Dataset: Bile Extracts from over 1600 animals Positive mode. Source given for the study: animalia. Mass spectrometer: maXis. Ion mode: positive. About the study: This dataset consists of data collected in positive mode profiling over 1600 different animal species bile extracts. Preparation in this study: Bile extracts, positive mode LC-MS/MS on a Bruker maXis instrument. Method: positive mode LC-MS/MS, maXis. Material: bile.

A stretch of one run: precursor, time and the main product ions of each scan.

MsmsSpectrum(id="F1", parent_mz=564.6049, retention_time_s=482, peaks=[(296.329, 1), (297.336, 1), (298.343, 2), (299.351, 1), (310.322, 1), (312.331, 3), (313.344, 1), (314.337, 1), (425.400, 1), (506.366, 1), (520.596, 1), (562.563, 2), (562.600, 3), (564.606, 100)])

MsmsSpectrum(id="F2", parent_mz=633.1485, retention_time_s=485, peaks=[(223.062, 3), (224.065, 2), (225.060, 4), (227.037, 3), (285.010, 4), (286.007, 1), (287.005, 2), (299.063, 3), (300.063, 3), (301.058, 3), (305.022, 1), (355.060, 3), (356.069, 4), (357.065, 6), (358.063, 3), (359.060, 1), (361.022, 2), (633.148, 100)])

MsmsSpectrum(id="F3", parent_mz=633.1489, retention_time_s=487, peaks=[(167.055, 2), (223.070, 4), (224.063, 3), (225.047, 3), (227.038, 3), (285.007, 3), (286.008, 2), (286.999, 2), (299.060, 4), (300.069, 2), (301.059, 6), (355.070, 3), (356.067, 3), (357.068, 5), (358.078, 2), (359.034, 2), (361.025, 3), (633.149, 100)])

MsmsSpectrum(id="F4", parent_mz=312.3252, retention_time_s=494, peaks=[(102.096, 10), (109.107, 4), (116.112, 7), (144.141, 4), (186.190, 4), (312.323, 100)])

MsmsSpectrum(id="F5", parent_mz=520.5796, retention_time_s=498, peaks=[(104.110, 2), (147.980, 1), (148.008, 10), (184.074, 3), (268.278, 1), (270.321, 2), (271.309, 1), (296.330, 3), (297.319, 1), (298.349, 2), (299.058, 3), (299.344, 1), (461.376, 1), (486.126, 1), (486.213, 3), (486.262, 6), (518.552, 2), (520.579, 100)])

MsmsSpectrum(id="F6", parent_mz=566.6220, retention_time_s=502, peaks=[(95.087, 2), (97.106, 2), (111.125, 2), (125.136, 2), (239.249, 2), (264.270, 5), (267.265, 25), (268.270, 6), (282.282, 3), (284.291, 3), (298.348, 35), (299.349, 5), (312.314, 3), (532.498, 1), (550.517, 2), (564.442, 2), (564.607, 64), (566.622, 100)])

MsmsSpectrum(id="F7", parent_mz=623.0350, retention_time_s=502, peaks=[(289.945, 9), (290.930, 11), (308.286, 8), (311.940, 9), (331.951, 16), (353.955, 9), (393.971, 27), (413.971, 13), (415.967, 15), (455.986, 29), (457.979, 10), (475.994, 29), (477.944, 15), (477.990, 44), (540.008, 89), (541.008, 9), (558.018, 33), (623.030, 100)])

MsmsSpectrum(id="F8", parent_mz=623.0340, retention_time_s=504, peaks=[(287.957, 8), (289.942, 7), (308.292, 48), (326.307, 38), (331.955, 15), (351.955, 7), (393.971, 32), (395.963, 6), (413.982, 18), (455.983, 21), (457.985, 7), (475.996, 18), (477.983, 38), (539.933, 11), (540.008, 100), (541.003, 15), (558.023, 37), (623.031, 61)])

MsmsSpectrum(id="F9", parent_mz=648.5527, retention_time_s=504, peaks=[(184.074, 2), (227.914, 1), (264.271, 1), (308.293, 1), (323.220, 1), (323.259, 12), (324.269, 2), (325.228, 2), (326.307, 2), (348.286, 23), (349.288, 5), (377.287, 1), (388.869, 1), (473.375, 1), (544.277, 1), (645.497, 1), (646.503, 1), (648.555, 100)])

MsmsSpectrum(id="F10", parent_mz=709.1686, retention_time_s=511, peaks=[(184.077, 3), (707.168, 100), (709.167, 53)])

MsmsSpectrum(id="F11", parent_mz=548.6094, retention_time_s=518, peaks=[(173.003, 1), (267.278, 1), (268.306, 1), (270.315, 1), (284.335, 1), (296.330, 3), (297.335, 1), (298.340, 3), (299.346, 1), (313.328, 1), (367.293, 1), (545.233, 1), (545.280, 1), (545.430, 1), (546.259, 1), (546.473, 1), (546.593, 4), (548.610, 100)])

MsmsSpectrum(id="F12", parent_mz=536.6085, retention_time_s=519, peaks=[(184.892, 1), (239.231, 1), (267.267, 2), (268.270, 1), (270.315, 2), (282.279, 1), (284.260, 1), (284.313, 3), (284.332, 3), (286.329, 1), (298.345, 5), (299.351, 1), (312.335, 1), (313.329, 1), (497.266, 1), (534.491, 1), (534.595, 5), (536.610, 100)])

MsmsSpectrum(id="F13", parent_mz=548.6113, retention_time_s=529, peaks=[(107.952, 1), (111.109, 1), (146.912, 1), (243.167, 1), (284.336, 1), (296.331, 5), (297.340, 1), (298.274, 1), (298.343, 8), (313.184, 1), (530.528, 1), (545.231, 1), (545.273, 2), (545.398, 1), (546.260, 2), (546.446, 1), (546.594, 4), (548.610, 100)])

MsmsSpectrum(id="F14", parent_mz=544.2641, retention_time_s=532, peaks=[(135.009, 7), (162.061, 5), (176.065, 5), (296.326, 5), (298.355, 6), (414.335, 5), (542.559, 11), (544.262, 100)])

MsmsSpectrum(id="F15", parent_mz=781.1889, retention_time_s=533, peaks=[(184.077, 3), (223.065, 2), (224.068, 2), (225.052, 1), (285.014, 1), (287.012, 1), (299.062, 2), (300.064, 2), (301.059, 1), (355.070, 3), (356.069, 3), (357.066, 3), (358.069, 1), (359.035, 1), (360.032, 2), (361.026, 1), (373.091, 1), (781.188, 100)])

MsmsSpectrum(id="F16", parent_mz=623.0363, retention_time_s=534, peaks=[(125.999, 8), (267.941, 10), (289.942, 15), (331.957, 15), (351.950, 11), (353.946, 14), (393.971, 24), (413.977, 12), (415.976, 19), (455.992, 17), (457.988, 9), (475.992, 28), (477.987, 42), (539.918, 17), (540.008, 100), (541.014, 8), (558.018, 39), (623.033, 80)])

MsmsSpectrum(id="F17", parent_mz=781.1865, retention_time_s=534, peaks=[(167.058, 1), (184.074, 5), (223.068, 2), (225.042, 1), (285.007, 1), (287.006, 1), (299.060, 4), (300.062, 2), (301.066, 1), (355.066, 4), (356.072, 3), (357.064, 3), (358.062, 1), (359.030, 3), (360.025, 2), (361.026, 2), (371.099, 1), (781.187, 100)])

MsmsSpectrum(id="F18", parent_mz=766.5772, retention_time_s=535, peaks=[(105.074, 2), (184.037, 2), (184.077, 34), (185.073, 2), (203.170, 2), (216.920, 2), (226.955, 3), (330.256, 2), (395.269, 2), (437.176, 2), (484.320, 2), (521.346, 2), (524.240, 2), (544.222, 2), (627.538, 4), (693.130, 2), (704.391, 2), (766.580, 100)])

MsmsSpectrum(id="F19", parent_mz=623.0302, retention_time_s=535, peaks=[(287.941, 8), (289.945, 10), (311.944, 10), (331.953, 12), (349.959, 12), (351.959, 14), (393.972, 20), (413.976, 12), (415.976, 18), (416.993, 8), (455.978, 9), (457.985, 13), (475.986, 25), (477.991, 45), (540.006, 100), (541.014, 10), (558.015, 32), (623.028, 91)])

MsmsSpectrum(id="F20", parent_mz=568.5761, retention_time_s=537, peaks=[(158.967, 3), (184.897, 6), (205.127, 2), (226.956, 6), (252.881, 4), (267.270, 3), (268.257, 4), (284.816, 4), (296.088, 3), (298.345, 5), (299.362, 3), (311.278, 2), (311.320, 2), (313.334, 5), (565.615, 9), (566.458, 3), (566.622, 34), (568.580, 100)])

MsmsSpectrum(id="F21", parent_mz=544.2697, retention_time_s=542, peaks=[(128.956, 6), (245.189, 5), (257.262, 5), (264.270, 9), (296.330, 5), (309.325, 5), (361.835, 5), (376.984, 6), (541.529, 13), (542.556, 6), (544.263, 100)])

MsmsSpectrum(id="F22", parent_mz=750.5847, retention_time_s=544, peaks=[(121.109, 3), (128.068, 3), (151.111, 3), (184.044, 2), (184.074, 14), (203.182, 3), (216.923, 4), (226.951, 6), (258.907, 3), (342.788, 3), (361.284, 3), (382.862, 3), (390.265, 4), (544.270, 11), (588.529, 4), (747.527, 3), (748.541, 3), (750.585, 100)])

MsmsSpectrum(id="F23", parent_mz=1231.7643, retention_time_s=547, peaks=[(259.167, 10), (1117.633, 11), (1118.640, 25), (1119.657, 18), (1120.592, 9), (1156.715, 12), (1157.553, 15), (1157.689, 100), (1158.707, 71), (1159.692, 21), (1174.708, 10), (1175.647, 16), (1175.705, 15), (1176.674, 15), (1176.722, 36), (1198.759, 31), (1199.761, 17), (1231.770, 95)])

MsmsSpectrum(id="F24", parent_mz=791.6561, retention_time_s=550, peaks=[(163.997, 5), (174.129, 5), (184.077, 100), (185.083, 15), (186.077, 9), (225.997, 5), (264.271, 6), (265.269, 10), (282.273, 25), (300.269, 7), (328.316, 9), (363.278, 6), (370.334, 7), (610.564, 26), (611.573, 17), (729.479, 5)])

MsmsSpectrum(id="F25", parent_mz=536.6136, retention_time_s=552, peaks=[(225.051, 5), (226.127, 8), (227.035, 5), (254.115, 5), (282.278, 6), (298.337, 8), (299.053, 5), (485.355, 6), (533.387, 5), (536.615, 100)])

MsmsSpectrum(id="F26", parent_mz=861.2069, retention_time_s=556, peaks=[(796.619, 1), (797.632, 2), (856.206, 2), (856.991, 4), (857.205, 74), (857.869, 1), (858.034, 6), (858.208, 100), (859.005, 2), (859.206, 69), (859.687, 1), (861.206, 15)])

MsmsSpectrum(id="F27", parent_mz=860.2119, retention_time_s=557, peaks=[(146.981, 2), (230.925, 2), (333.149, 2), (855.964, 2), (856.069, 4), (856.212, 41), (856.676, 2), (856.767, 2), (856.910, 2), (856.972, 3), (857.035, 5), (857.206, 100), (857.504, 2), (857.991, 3), (858.122, 14), (858.209, 57), (858.651, 3), (860.206, 15)])

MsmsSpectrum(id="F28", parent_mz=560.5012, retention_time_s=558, peaks=[(326.291, 2), (560.499, 100)])

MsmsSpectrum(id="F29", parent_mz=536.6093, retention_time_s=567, peaks=[(200.940, 3), (252.272, 16), (253.260, 4), (256.264, 5), (264.268, 100), (265.270, 22), (282.274, 19), (284.324, 4), (298.342, 7), (536.612, 91)])

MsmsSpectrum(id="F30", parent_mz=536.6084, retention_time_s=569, peaks=[(95.078, 3), (252.256, 7), (253.274, 4), (264.267, 44), (265.264, 7), (280.268, 2), (282.281, 8), (284.293, 4), (284.327, 7), (300.075, 2), (381.791, 3), (409.221, 2), (443.416, 3), (536.612, 100)])

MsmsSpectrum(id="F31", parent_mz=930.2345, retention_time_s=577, peaks=[(226.948, 2), (299.058, 6), (355.013, 2), (355.072, 7), (356.063, 3), (357.071, 8), (358.073, 4), (359.018, 4), (360.033, 3), (361.020, 2), (371.099, 2), (372.094, 2), (373.082, 4), (375.085, 3), (431.077, 2), (447.109, 2), (796.626, 3), (930.229, 100)])

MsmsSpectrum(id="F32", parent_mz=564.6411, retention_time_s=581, peaks=[(132.987, 5), (158.954, 11), (176.018, 5), (226.947, 23), (267.267, 8), (268.256, 5), (298.332, 6), (312.339, 9), (313.313, 7), (561.334, 5), (562.635, 5), (564.640, 100)])

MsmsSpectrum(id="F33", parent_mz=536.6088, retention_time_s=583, peaks=[(135.007, 6), (173.027, 4), (225.044, 4), (252.268, 6), (256.266, 5), (264.262, 22), (265.249, 4), (267.267, 4), (281.284, 7), (284.288, 5), (338.959, 4), (506.302, 4), (533.360, 5), (533.459, 9), (536.609, 100)])

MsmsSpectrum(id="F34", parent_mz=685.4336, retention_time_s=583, peaks=[(685.432, 100)])

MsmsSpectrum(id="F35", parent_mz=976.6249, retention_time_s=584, peaks=[(226.956, 6), (311.255, 4), (315.174, 4), (685.431, 4), (685.474, 4), (686.461, 3), (808.640, 9), (809.593, 3), (810.630, 3), (840.428, 6), (840.494, 12), (840.654, 100), (841.500, 3), (841.655, 51), (842.580, 5), (842.655, 17), (843.647, 3), (907.771, 3)])

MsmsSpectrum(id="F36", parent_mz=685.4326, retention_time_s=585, peaks=[(685.432, 100)])

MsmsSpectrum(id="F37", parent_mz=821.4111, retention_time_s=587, peaks=[(156.139, 3), (264.269, 6), (265.257, 8), (266.259, 4), (282.277, 17), (283.286, 6), (300.287, 6), (318.305, 5), (356.357, 5), (620.612, 4), (638.613, 24), (639.613, 13), (640.616, 6), (656.612, 5), (685.435, 100), (686.441, 39), (687.365, 4), (687.432, 13)])

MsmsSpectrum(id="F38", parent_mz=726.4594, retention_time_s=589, peaks=[(588.524, 1), (685.433, 100), (686.438, 43), (687.442, 12), (688.440, 1), (703.453, 1), (726.470, 2)])

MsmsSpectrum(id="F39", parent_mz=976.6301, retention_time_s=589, peaks=[(158.967, 4), (165.011, 4), (216.928, 8), (226.956, 7), (265.275, 4), (441.237, 4), (808.617, 5), (840.480, 7), (840.651, 100), (841.660, 56), (842.605, 6), (842.672, 12), (854.526, 4), (907.809, 5), (908.718, 4)])

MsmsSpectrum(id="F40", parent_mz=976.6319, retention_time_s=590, peaks=[(175.043, 6), (176.061, 5), (206.876, 5), (216.915, 6), (226.953, 11), (311.247, 6), (388.946, 5), (430.912, 5), (593.015, 5), (809.572, 6), (840.447, 6), (840.494, 10), (840.653, 100), (841.467, 5), (841.658, 58), (842.598, 9), (842.663, 25), (908.782, 5)])

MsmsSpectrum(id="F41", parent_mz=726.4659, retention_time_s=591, peaks=[(588.531, 7), (589.527, 3), (685.432, 100), (686.299, 2), (686.437, 48), (687.438, 13), (688.438, 1), (726.468, 2)])

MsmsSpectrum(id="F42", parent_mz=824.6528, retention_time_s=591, peaks=[(184.075, 8), (198.979, 8), (226.956, 12), (588.506, 19), (589.482, 13), (590.529, 10), (685.361, 11), (685.441, 40), (686.370, 15), (686.437, 29), (687.454, 6), (821.299, 6), (824.659, 100)])

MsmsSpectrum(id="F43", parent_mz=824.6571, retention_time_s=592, peaks=[(184.078, 6), (226.957, 6), (309.220, 5), (588.536, 25), (589.510, 13), (685.407, 28), (685.441, 27), (686.379, 5), (686.429, 21), (687.441, 9), (727.454, 4), (822.620, 6), (824.661, 100)])

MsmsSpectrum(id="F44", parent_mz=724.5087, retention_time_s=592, peaks=[(216.924, 1), (495.271, 1), (551.315, 1), (588.532, 19), (589.452, 1), (589.534, 8), (590.493, 1), (590.528, 3), (607.370, 1), (685.127, 2), (685.215, 1), (685.260, 5), (685.435, 100), (686.438, 37), (687.437, 7), (703.450, 2), (704.461, 1)])

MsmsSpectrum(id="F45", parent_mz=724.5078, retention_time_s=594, peaks=[(97.109, 1), (216.923, 2), (226.951, 1), (247.030, 1), (495.264, 2), (588.364, 1), (588.531, 23), (589.411, 1), (589.473, 3), (589.537, 8), (590.551, 2), (685.172, 1), (685.244, 2), (685.434, 100), (686.434, 34), (687.348, 1), (687.440, 7), (703.433, 1)])

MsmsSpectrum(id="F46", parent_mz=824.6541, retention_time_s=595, peaks=[(185.072, 4), (191.016, 4), (198.977, 8), (200.959, 6), (226.951, 10), (264.273, 8), (282.278, 8), (298.952, 4), (484.950, 4), (559.519, 4), (588.516, 8), (628.590, 4), (628.638, 6), (685.423, 14), (686.449, 7), (822.483, 12), (822.643, 100), (824.650, 84)])

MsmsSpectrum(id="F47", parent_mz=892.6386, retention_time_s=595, peaks=[(158.969, 16), (174.945, 5), (226.913, 8), (588.530, 8), (602.910, 6), (819.968, 6), (822.411, 8), (822.525, 11), (822.644, 100), (823.651, 61), (824.421, 6), (824.463, 9), (824.505, 8), (824.651, 33), (825.542, 8), (825.582, 10), (825.657, 7), (826.671, 11)])

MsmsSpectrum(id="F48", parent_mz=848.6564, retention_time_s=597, peaks=[(158.969, 3), (159.003, 3), (185.082, 2), (216.923, 3), (216.981, 2), (223.078, 2), (226.947, 3), (264.280, 3), (332.294, 2), (436.907, 2), (588.531, 4), (782.539, 3), (846.646, 3), (848.655, 100)])

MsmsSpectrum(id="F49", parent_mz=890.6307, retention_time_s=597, peaks=[(164.924, 3), (216.928, 2), (226.957, 4), (401.306, 3), (560.520, 2), (822.436, 4), (822.502, 8), (822.638, 100), (823.413, 4), (823.647, 56), (824.467, 2), (824.528, 5), (824.645, 23), (825.518, 2), (825.652, 8), (826.638, 2), (844.618, 5), (845.616, 3)])

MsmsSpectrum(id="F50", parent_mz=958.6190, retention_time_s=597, peaks=[(158.967, 8), (164.915, 4), (216.920, 5), (226.942, 10), (294.917, 4), (299.162, 6), (299.186, 11), (332.133, 4), (822.478, 4), (822.640, 100), (823.494, 4), (823.648, 46), (824.483, 4), (824.645, 25), (825.640, 6), (827.555, 4), (840.623, 5), (955.785, 4)])

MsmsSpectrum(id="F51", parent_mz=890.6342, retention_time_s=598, peaks=[(158.967, 1), (226.951, 2), (266.994, 1), (686.425, 1), (822.399, 2), (822.456, 4), (822.639, 100), (823.486, 3), (823.643, 57), (824.324, 1), (824.496, 2), (824.575, 6), (824.647, 17), (825.654, 4), (826.587, 1), (844.614, 4), (845.648, 2), (846.645, 1)])

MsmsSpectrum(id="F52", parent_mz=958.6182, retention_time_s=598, peaks=[(158.970, 5), (226.955, 5), (299.186, 7), (822.199, 3), (822.407, 5), (822.479, 3), (822.640, 100), (822.788, 3), (823.449, 5), (823.502, 5), (823.638, 41), (824.490, 3), (824.538, 6), (824.586, 7), (824.661, 16), (825.482, 3), (825.533, 3), (825.641, 5)])

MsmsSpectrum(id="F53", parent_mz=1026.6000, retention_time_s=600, peaks=[(226.952, 11), (227.028, 3), (365.094, 3), (365.142, 6), (366.282, 3), (685.434, 4), (822.502, 6), (822.639, 100), (823.425, 3), (823.637, 41), (824.654, 11), (825.679, 4), (844.558, 7), (844.630, 8), (844.698, 4), (845.473, 4), (845.569, 4), (845.609, 5)])

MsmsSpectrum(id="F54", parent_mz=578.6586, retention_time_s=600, peaks=[(158.970, 5), (167.060, 5), (344.220, 5), (576.615, 6), (578.657, 100)])

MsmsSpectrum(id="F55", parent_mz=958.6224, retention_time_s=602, peaks=[(226.950, 3), (299.179, 3), (495.276, 1), (822.310, 2), (822.376, 2), (822.482, 5), (822.644, 100), (823.406, 1), (823.447, 2), (823.647, 52), (824.441, 3), (824.561, 2), (824.625, 15), (824.648, 16), (824.791, 1), (825.497, 1), (825.635, 2), (844.622, 2)])

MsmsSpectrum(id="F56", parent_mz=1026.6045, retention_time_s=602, peaks=[(158.960, 3), (226.954, 11), (365.122, 2), (405.903, 3), (408.916, 3), (484.315, 3), (685.435, 3), (808.147, 3), (822.475, 6), (822.640, 100), (823.647, 40), (823.743, 3), (824.572, 3), (824.653, 17), (825.645, 4), (844.616, 13), (845.640, 9), (846.626, 5)])

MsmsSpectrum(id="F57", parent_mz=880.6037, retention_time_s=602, peaks=[(146.982, 9), (270.977, 8), (478.263, 4), (577.509, 4), (625.510, 4), (808.608, 4), (810.584, 5), (822.376, 4), (822.511, 11), (822.575, 19), (822.641, 100), (823.523, 5), (823.650, 38), (824.569, 6), (824.647, 11), (825.638, 5)])

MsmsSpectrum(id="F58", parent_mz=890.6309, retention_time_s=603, peaks=[(507.302, 1), (822.397, 3), (822.641, 100), (823.322, 1), (823.516, 4), (823.645, 56), (824.434, 1), (824.513, 1), (824.649, 18), (825.495, 1), (825.668, 3), (844.623, 4), (845.627, 2)])

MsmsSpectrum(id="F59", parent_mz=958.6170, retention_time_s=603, peaks=[(162.051, 1), (216.923, 1), (226.958, 2), (299.056, 1), (822.474, 4), (822.641, 100), (823.341, 2), (823.644, 53), (824.482, 3), (824.552, 2), (824.649, 14), (825.505, 1), (825.627, 3), (844.647, 1)])

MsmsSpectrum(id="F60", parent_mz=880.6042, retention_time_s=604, peaks=[(283.293, 5), (532.294, 5), (741.529, 5), (769.423, 5), (822.473, 6), (822.640, 100), (823.651, 53), (824.618, 14), (825.660, 7)])

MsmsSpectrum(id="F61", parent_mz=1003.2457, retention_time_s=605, peaks=[(223.064, 4), (299.062, 12), (300.065, 5), (301.053, 4), (355.069, 22), (356.068, 15), (357.066, 13), (359.027, 11), (360.031, 8), (361.027, 6), (371.096, 10), (372.099, 5), (373.083, 9), (429.091, 6), (430.088, 8), (431.085, 6), (446.120, 4), (1003.247, 100)])

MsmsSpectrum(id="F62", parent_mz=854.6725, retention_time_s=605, peaks=[(226.948, 6), (481.122, 4), (850.673, 5), (854.669, 100)])

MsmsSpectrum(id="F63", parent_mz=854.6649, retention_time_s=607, peaks=[(306.817, 4), (320.230, 5), (443.967, 4), (850.670, 4), (851.656, 5), (852.496, 4), (854.666, 100)])

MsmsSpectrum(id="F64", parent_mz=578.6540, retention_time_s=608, peaks=[(216.928, 5), (279.278, 9), (575.639, 5), (576.653, 14), (578.654, 100)])

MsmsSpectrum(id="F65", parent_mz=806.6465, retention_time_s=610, peaks=[(141.979, 4), (146.987, 10), (158.965, 8), (174.961, 6), (184.074, 8), (185.048, 4), (216.923, 7), (218.921, 5), (226.955, 9), (252.878, 5), (264.265, 15), (265.263, 12), (295.941, 4), (603.547, 6), (625.510, 10), (626.515, 5), (749.510, 7), (806.649, 100)])

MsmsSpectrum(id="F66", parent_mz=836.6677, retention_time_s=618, peaks=[(105.044, 3), (158.969, 4), (184.064, 4), (218.916, 3), (226.924, 5), (226.952, 21), (244.922, 3), (270.922, 3), (282.270, 5), (362.925, 7), (430.918, 3), (498.883, 5), (832.646, 5), (833.652, 6), (834.664, 3), (836.663, 100)])

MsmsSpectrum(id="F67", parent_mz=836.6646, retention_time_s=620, peaks=[(146.975, 2), (226.917, 2), (226.957, 11), (264.264, 2), (294.932, 3), (311.011, 2), (362.927, 2), (430.908, 2), (652.540, 2), (654.572, 2), (654.638, 2), (655.615, 3), (770.591, 2), (778.624, 2), (832.648, 3), (833.656, 2), (834.587, 2), (836.660, 100)])

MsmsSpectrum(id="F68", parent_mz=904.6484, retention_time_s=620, peaks=[(158.970, 7), (216.924, 5), (226.955, 16), (263.034, 5), (294.953, 10), (430.908, 6), (546.204, 6), (836.483, 7), (836.544, 8), (836.657, 100), (837.559, 6), (837.664, 84), (838.546, 8), (838.619, 11), (838.678, 21), (839.693, 8), (840.624, 7), (858.646, 10)])

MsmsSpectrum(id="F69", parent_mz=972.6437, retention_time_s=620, peaks=[(135.008, 6), (158.967, 9), (226.950, 15), (362.926, 9), (497.935, 5), (568.930, 5), (617.871, 5), (834.566, 6), (836.423, 5), (836.549, 14), (836.662, 100), (837.663, 44), (838.667, 16), (839.688, 16), (840.633, 9), (841.679, 10), (907.756, 9), (968.748, 7)])

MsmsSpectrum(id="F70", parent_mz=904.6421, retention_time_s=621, peaks=[(226.952, 12), (285.018, 3), (355.060, 3), (362.906, 4), (430.918, 5), (778.626, 3), (822.664, 3), (836.655, 100), (837.442, 3), (837.543, 9), (837.653, 49), (838.598, 10), (838.670, 14), (839.662, 6), (840.649, 5), (858.629, 3), (859.625, 3), (862.583, 4)])

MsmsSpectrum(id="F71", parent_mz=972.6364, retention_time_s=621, peaks=[(146.986, 6), (226.954, 16), (362.898, 5), (430.911, 7), (822.674, 5), (836.664, 100), (837.249, 6), (837.663, 65), (838.659, 29), (839.670, 11), (908.767, 4), (969.721, 8)])

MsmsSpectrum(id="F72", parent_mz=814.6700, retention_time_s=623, peaks=[(184.076, 36), (226.953, 9), (252.257, 10), (252.272, 11), (264.268, 100), (265.259, 24), (270.977, 7), (282.282, 18), (353.354, 9), (370.303, 10), (370.368, 9), (616.592, 15), (617.591, 7), (634.609, 15), (635.585, 7), (678.535, 7), (678.598, 21), (679.599, 18)])

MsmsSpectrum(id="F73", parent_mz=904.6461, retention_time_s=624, peaks=[(158.967, 2), (226.838, 2), (226.951, 7), (362.923, 2), (492.111, 1), (823.611, 2), (836.342, 1), (836.519, 7), (836.658, 100), (837.396, 2), (837.661, 57), (838.550, 2), (838.666, 16), (839.640, 2), (839.675, 2), (840.673, 3), (858.657, 3), (859.641, 2)])

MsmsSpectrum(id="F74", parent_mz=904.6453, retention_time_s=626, peaks=[(158.968, 2), (225.044, 2), (226.950, 10), (430.912, 3), (836.382, 3), (836.436, 5), (836.518, 7), (836.661, 100), (837.370, 2), (837.661, 48), (838.462, 2), (838.668, 19), (839.654, 7), (840.498, 2), (841.646, 2), (858.607, 2), (858.659, 2), (859.643, 3)])
